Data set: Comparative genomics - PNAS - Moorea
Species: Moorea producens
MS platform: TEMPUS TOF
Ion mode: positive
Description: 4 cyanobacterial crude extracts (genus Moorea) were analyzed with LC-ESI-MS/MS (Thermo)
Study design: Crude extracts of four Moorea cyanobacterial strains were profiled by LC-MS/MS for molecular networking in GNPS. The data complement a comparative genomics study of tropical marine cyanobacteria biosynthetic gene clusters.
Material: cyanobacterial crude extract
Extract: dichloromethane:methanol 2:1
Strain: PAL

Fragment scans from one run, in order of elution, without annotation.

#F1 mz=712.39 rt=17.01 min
mass/charge,norm. int.
480.2546,7
500.2117,32
501.2216,1
513.0343,1
523.1985,1
541.1460,4
552.2972,2
595.2532,48
596.3687,3
613.1984,100
614.2439,5
640.2170,28

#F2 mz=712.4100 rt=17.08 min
mass/charge,norm. int.
381.0693,1
480.2631,7
495.7144,1
500.2292,31
501.1147,2
541.0913,2
595.2258,34
596.3738,3
613.1633,100
614.1670,13
639.7119,3
640.3307,23

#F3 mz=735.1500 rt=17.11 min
mass/charge,norm. int.
592.1948,100
593.3545,34
595.1953,3
662.2646,100
663.3379,70
716.3442,9

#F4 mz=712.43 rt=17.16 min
mass/charge,norm. int.
429.1089,1
434.8746,1
480.2960,7
481.0245,1
500.1871,25
501.3791,2
509.9957,1
523.2238,1
541.2621,2
570.2625,1
595.1833,44
596.0215,4
612.1879,2
613.1715,100
614.2136,11
619.1222,3
640.3253,15
641.3423,2

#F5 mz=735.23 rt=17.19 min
mass/charge,norm. int.
342.8451,23
479.9028,5
533.1361,18
592.4355,33
662.0479,100
663.3552,17
715.4833,10
717.6270,19

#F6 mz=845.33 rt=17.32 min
mass/charge,norm. int.
633.3901,3
665.3643,18
681.3811,8
693.3955,2
725.3103,47
726.1837,2
785.2009,100
786.2092,4

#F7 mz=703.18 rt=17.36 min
mass/charge,norm. int.
288.1938,3
306.2650,2
318.0157,2
342.0213,2
343.1226,3
348.3348,2
374.1423,2
382.4602,3
396.0667,4
406.0928,2
407.1376,12
414.1265,2
434.3810,2
436.1564,2
449.1135,5
452.1623,3
456.1293,4
459.1172,2
461.1573,8
464.4000,3
474.3055,14
492.1494,75
501.1144,7
510.1804,2
515.1477,24
524.2042,35
553.2498,6
571.1067,13
584.0355,3
593.2504,10
611.2024,72
625.2045,6
629.3315,2
643.2189,100
671.1714,15
685.1177,2

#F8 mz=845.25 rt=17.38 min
mass/charge,norm. int.
633.3567,3
665.3491,19
681.3325,8
693.2517,1
707.2888,1
725.3159,57
753.2789,1
767.4252,1
785.2113,100
786.2155,3

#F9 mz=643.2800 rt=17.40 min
mass/charge,norm. int.
224.9022,3
391.0736,1
395.9633,2
407.1184,2
417.2338,2
449.0721,2
452.2225,2
456.3131,3
461.0365,4
468.2974,1
474.1977,11
492.1973,13
503.3332,3
506.0336,1
515.1370,2
524.1981,5
542.3320,5
555.3018,4
571.2610,2
581.2230,2
593.2170,18
599.2683,9
610.4905,3
611.2069,100
625.3077,4

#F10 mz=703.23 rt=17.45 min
mass/charge,norm. int.
207.1352,1
248.0399,1
312.1069,2
318.1305,2
374.1959,1
380.9342,1
382.2712,2
389.0699,2
394.9320,1
398.2478,2
407.0516,10
436.9330,2
445.1042,4
449.0777,3
456.0717,1
459.1749,1
461.0801,5
463.0042,4
464.1862,1
474.1550,16
492.2318,47
501.1165,6
509.7939,2
515.0551,16
516.9287,1
524.2048,16
542.2921,4
570.9946,5
574.9565,2
584.0444,3
593.2916,5
611.1816,51
625.2500,2
643.2271,100
670.6803,4
685.2792,3

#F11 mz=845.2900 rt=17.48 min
mass/charge,norm. int.
633.0884,4
647.1909,1
665.2722,20
681.2520,9
693.2068,1
725.2332,58
741.3123,2
753.1943,2
785.1837,100

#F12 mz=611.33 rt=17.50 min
mass/charge,norm. int.
204.9172,4
211.0732,4
250.0798,3
318.0036,2
335.9253,4
365.8656,3
381.0281,3
392.4772,1
402.9103,4
436.9438,6
443.2607,2
448.8320,6
456.2102,5
463.0701,4
474.1293,22
491.2741,3
492.2316,100
510.4453,7
521.0481,4
567.4763,10
593.0142,30
593.6359,2

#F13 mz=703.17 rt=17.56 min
mass/charge,norm. int.
246.2855,24
266.9282,4
292.0903,2
343.9506,4
361.4286,5
383.1165,5
389.2376,8
395.0584,4
396.1823,8
450.9875,4
456.2307,5
461.3989,5
474.3481,30
492.1477,37
497.2010,5
501.1148,16
515.1643,5
524.3083,14
539.2766,5
552.3547,6
553.1548,5
571.1311,54
584.1030,2
593.3726,23
610.4202,12
611.2284,84
625.1687,13
642.0419,6
643.1228,100
661.2812,9
670.9368,13

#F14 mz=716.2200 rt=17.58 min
mass/charge,norm. int.
272.1103,1
344.7899,4
374.7930,1
402.8438,1
414.3936,2
440.2335,3
474.9573,1
499.7587,10
518.2788,2
529.1053,3
538.9392,12
557.0486,45
571.0382,4
574.1492,1
574.9655,3
588.9550,16
598.9263,22
616.9525,68
617.6079,1
638.0983,2
655.4006,1
656.1847,100
679.1055,2
684.0994,2

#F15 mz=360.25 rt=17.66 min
mass/charge,norm. int.
115.0676,3
117.0721,5
119.1034,4
120.8771,3
128.9822,2
131.0452,10
132.9922,4
134.8764,2
137.1274,2
138.9825,6
139.9662,10
143.0819,6
145.1248,7
147.1039,3
149.0320,2
151.0705,3
157.0345,6
158.9189,3
163.0341,2
165.0383,6
171.0677,13
175.0590,2
178.0403,3
178.9051,5
185.1106,5
192.8544,2
205.0895,7
213.1332,6
232.0043,2
246.0053,2
247.0602,17
260.1624,4
276.1162,14
279.2525,2
294.1974,3
328.1081,100

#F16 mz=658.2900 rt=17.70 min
mass/charge,norm. int.
317.9763,2
326.9722,1
332.0736,4
344.7942,11
413.7956,5
417.0778,6
425.9291,2
431.1109,2
432.0235,1
441.9355,60
444.2385,1
460.0469,19
513.0604,18
516.1548,5
526.0266,1
531.0068,34
540.9755,35
558.3406,2
559.0198,100
586.2245,2
630.1992,6

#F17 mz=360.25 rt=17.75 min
mass/charge,norm. int.
105.0669,3
106.8538,2
117.0753,5
119.0440,6
129.1314,4
131.0840,10
133.0119,3
138.9758,11
140.0360,7
143.1248,4
145.1306,6
147.0336,3
151.1129,3
152.9921,3
157.0762,11
159.0885,3
165.0497,7
166.0500,2
171.0744,15
173.0139,3
177.0681,2
178.0413,4
178.9918,6
185.0397,4
191.0027,3
193.0677,4
205.0790,4
213.0969,10
218.0146,3
231.8398,6
246.0863,2
247.0280,21
260.0720,4
276.0734,14
326.1031,2
328.1270,100

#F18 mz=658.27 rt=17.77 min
mass/charge,norm. int.
228.0566,1
332.0304,2
344.8898,9
389.0112,1
413.8646,7
416.9679,5
431.0743,1
441.0648,1
441.9359,53
460.0297,15
512.9849,11
516.0938,3
530.2041,2
531.0062,33
540.9752,29
559.0085,100
630.2090,3
639.9614,1

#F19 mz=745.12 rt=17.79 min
mass/charge,norm. int.
241.0727,6
290.2140,8
328.0480,3
360.8897,39
366.0409,8
388.9120,15
449.1088,7
458.4778,6
474.1728,9
478.7703,4
490.8632,17
492.1339,56
501.1906,8
503.0788,23
505.3655,3
523.8772,23
543.2004,11
557.1570,3
564.5630,4
584.0022,9
615.5001,6
635.0916,36
641.3494,8
647.9042,12
653.3206,76
654.1168,5
683.7402,4
685.1609,100
699.8904,16
701.1443,7

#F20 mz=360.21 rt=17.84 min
mass/charge,norm. int.
105.0868,2
117.0267,4
119.0896,4
123.0230,2
124.9977,2
129.1260,3
131.1713,11
132.9825,3
137.0487,4
138.9849,10
140.0366,9
143.0941,4
145.1262,7
146.9839,2
148.9995,1
153.0297,4
157.0609,8
160.9383,1
164.9718,7
171.0763,12
178.1751,3
178.9869,7
185.1063,2
192.9330,3
201.0570,2
204.9456,5
213.1171,10
232.0265,2
246.3108,2
247.0749,20
260.1063,4
276.0579,19
279.0362,2
294.2722,2
326.1103,2
328.1349,100

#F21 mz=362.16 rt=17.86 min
mass/charge,norm. int.
117.1033,5
131.1292,8
139.0904,4
140.0350,5
140.9899,6
142.1406,4
145.1434,6
146.9810,3
150.9211,4
157.1219,3
158.0241,3
159.0792,5
164.9764,6
167.1668,4
168.2094,4
171.1218,9
172.1070,8
178.9638,4
179.9554,3
181.0430,3
185.1083,4
186.1698,4
199.7769,4
205.0940,3
205.9629,7
214.0990,4
233.1249,3
247.1505,10
248.0731,14
249.0335,7
261.1685,3
277.1768,12
278.0470,7
328.0498,6
329.1030,100
330.0665,54

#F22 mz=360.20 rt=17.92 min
mass/charge,norm. int.
119.1161,5
129.1549,5
131.0331,6
133.1700,3
137.1537,3
139.0103,9
140.0204,9
143.0569,5
145.1208,9
146.9989,3
149.0822,3
150.9164,2
152.8253,2
157.1034,5
165.0081,5
167.1045,2
171.0577,12
175.0091,2
178.0824,2
178.9701,4
185.0356,7
187.1266,2
193.0482,2
204.1314,2
205.0319,6
213.0893,14
218.0075,3
219.9875,4
232.0574,2
246.9767,18
259.9937,4
276.0056,11
279.0626,3
286.1314,2
326.2031,2
328.1226,100

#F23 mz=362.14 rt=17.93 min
mass/charge,norm. int.
104.9086,3
117.1114,3
121.8901,2
129.1316,4
134.0868,3
135.0272,4
137.1358,2
139.1704,5
140.0101,9
141.0430,7
144.1151,3
145.0875,4
150.0566,3
156.9459,3
157.7982,5
160.0803,3
165.0527,3
171.0763,11
172.2068,8
185.1371,3
185.9296,3
192.2354,5
194.0616,4
206.8292,5
214.0048,8
215.1623,3
220.0811,5
247.1411,7
248.0894,17
249.0600,8
275.9755,3
277.1082,14
278.1505,6
328.0630,4
329.1034,100
330.1276,46

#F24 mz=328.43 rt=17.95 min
mass/charge,norm. int.
112.8914,22
115.9114,43
121.9606,22
129.0297,81
130.9499,36
132.1351,47
136.0257,22
138.8990,25
139.9554,82
143.1642,59
144.1154,31
145.1691,65
146.9629,36
147.9359,23
152.1323,42
157.1715,51
159.0109,35
166.0920,35
171.1530,100
171.8521,65
175.1751,26
184.9488,22
190.0755,29
194.1423,35
204.0605,22
205.2210,42
218.1382,33
219.0499,32
220.2366,47
228.2905,40
232.1140,89
238.2319,33
246.2024,30
247.1217,38
272.1880,24
286.3435,65

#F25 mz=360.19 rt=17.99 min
mass/charge,norm. int.
105.0905,3
107.0742,2
117.0950,2
119.1279,4
129.1687,5
131.0519,12
133.1428,4
137.0920,3
140.1485,7
143.0552,3
145.0546,7
147.0681,4
149.1489,2
153.0825,2
157.1172,4
159.0657,3
163.1136,2
165.0537,5
171.1147,12
173.1095,2
174.9362,2
177.0411,3
178.0888,2
178.9443,8
185.1382,5
192.8718,2
205.0116,8
213.0737,13
220.1111,2
232.1265,3
246.1085,2
247.0160,22
260.0378,3
276.0551,15
279.0464,4
328.0845,100

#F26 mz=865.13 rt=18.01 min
mass/charge,norm. int.
450.9604,10
480.1689,2
583.9764,2
625.2156,3
653.1061,9
685.1523,32
713.0211,3
745.1677,100
804.3575,2
805.1089,15

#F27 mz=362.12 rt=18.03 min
mass/charge,norm. int.
119.1015,4
129.1534,4
131.1358,4
134.1233,4
138.9743,8
139.9124,11
141.0378,9
142.1043,3
143.1359,7
144.0880,4
145.0496,7
146.0569,5
151.0681,4
154.0433,3
157.1057,9
158.0131,3
164.9980,5
170.9769,13
172.0613,7
180.0193,5
181.0227,4
185.0587,3
186.1676,5
206.0530,5
213.0955,7
214.2700,7
233.0611,4
246.9441,4
248.0353,12
276.0157,5
277.1311,14
278.1166,5
287.0727,4
328.1844,4
329.1097,100
330.1283,42

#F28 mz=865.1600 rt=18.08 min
mass/charge,norm. int.
451.0424,12
492.1198,1
575.5342,4
612.9216,3
653.0797,7
684.4990,2
685.2222,45
712.6216,3
713.2344,3
726.9265,1
745.1851,100
775.2603,1
805.1229,10
818.3713,1

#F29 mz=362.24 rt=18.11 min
mass/charge,norm. int.
105.9527,3
117.0559,4
120.0572,3
131.0337,12
132.0755,5
138.9912,8
140.1591,7
140.9464,3
143.0978,3
145.0403,8
146.9600,3
153.0714,5
155.0791,7
156.1871,3
156.9479,5
158.0771,4
162.9095,5
171.1323,8
171.9965,15
175.8202,3
178.9527,7
186.2041,6
192.8573,5
203.9534,4
205.1698,3
205.9191,5
213.1036,10
214.1291,8
220.2784,3
247.2061,6
248.1039,7
249.0640,10
277.1440,14
278.1744,4
329.0789,100
330.1439,31

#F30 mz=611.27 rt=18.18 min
mass/charge,norm. int.
493.4168,2
494.4309,1
535.3096,2
537.4126,28
538.3448,19
549.2843,1
551.3851,5
565.3523,23
567.3005,100
579.2086,4
593.1780,1

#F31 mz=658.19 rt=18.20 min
mass/charge,norm. int.
332.2041,2
358.9661,2
431.0425,24
431.9645,2
441.7783,5
456.1559,1
516.4761,1
530.0349,1
530.9288,2
541.0857,26
548.4163,1
559.0762,100
573.0380,1
578.8833,2
598.1880,1
628.6924,1
629.7319,1

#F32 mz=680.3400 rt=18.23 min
mass/charge,norm. int.
306.1591,2
344.9655,2
442.4010,2
466.2202,1
467.3519,3
468.0095,8
480.3799,2
537.6625,1
562.1967,2
563.1681,29
564.2042,3
577.0269,4
578.1996,3
581.0950,100
582.1846,18
595.2947,3
608.3359,3
636.1644,1

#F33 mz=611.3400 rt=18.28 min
mass/charge,norm. int.
493.3348,1
494.3142,2
535.3223,1
537.3936,25
538.3433,17
551.3286,6
565.3284,21
567.2822,100
568.3154,2
579.2092,3
593.1997,1

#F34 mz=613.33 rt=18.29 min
mass/charge,norm. int.
495.2838,2
537.2797,2
538.4854,5
539.3987,24
540.3286,17
553.2941,6
565.3282,1
566.7031,2
567.3595,25
568.2988,7
569.2964,100
581.2444,4
595.2881,1

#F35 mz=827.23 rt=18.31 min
mass/charge,norm. int.
615.3428,2
647.3330,18
663.3492,2
675.3770,1
707.2878,61
735.3663,2
767.2423,100
768.3273,1

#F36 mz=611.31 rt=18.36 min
mass/charge,norm. int.
493.3680,1
494.3154,2
537.4357,26
538.3374,18
551.2864,6
565.3525,22
567.3099,100
568.2926,1
579.2390,3
593.2749,1

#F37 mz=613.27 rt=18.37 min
mass/charge,norm. int.
494.4842,1
495.3014,2
537.3855,4
538.4003,17
539.4164,33
540.3333,19
551.3235,1
552.2948,3
553.2583,5
566.2843,10
567.3101,25
568.3412,52
569.3060,100
580.2959,1
581.1954,2
595.2480,2

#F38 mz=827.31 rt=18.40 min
mass/charge,norm. int.
625.3201,1
647.2507,17
663.2048,2
707.2557,61
708.2715,2
723.3347,1
735.3395,2
767.2434,100
768.3108,2

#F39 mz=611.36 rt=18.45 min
mass/charge,norm. int.
493.4353,1
494.4753,2
535.2745,2
537.3856,24
538.3052,18
551.3245,7
565.3250,18
567.2941,100
579.3049,3
593.1460,2

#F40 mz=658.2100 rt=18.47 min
mass/charge,norm. int.
228.0366,5
317.7916,2
327.0380,2
330.8708,1
331.9595,4
341.1213,2
427.8297,2
431.0201,49
441.4370,2
446.0341,2
541.0854,27
555.0658,10
559.0938,100
572.9822,7
630.2407,4
639.1564,2
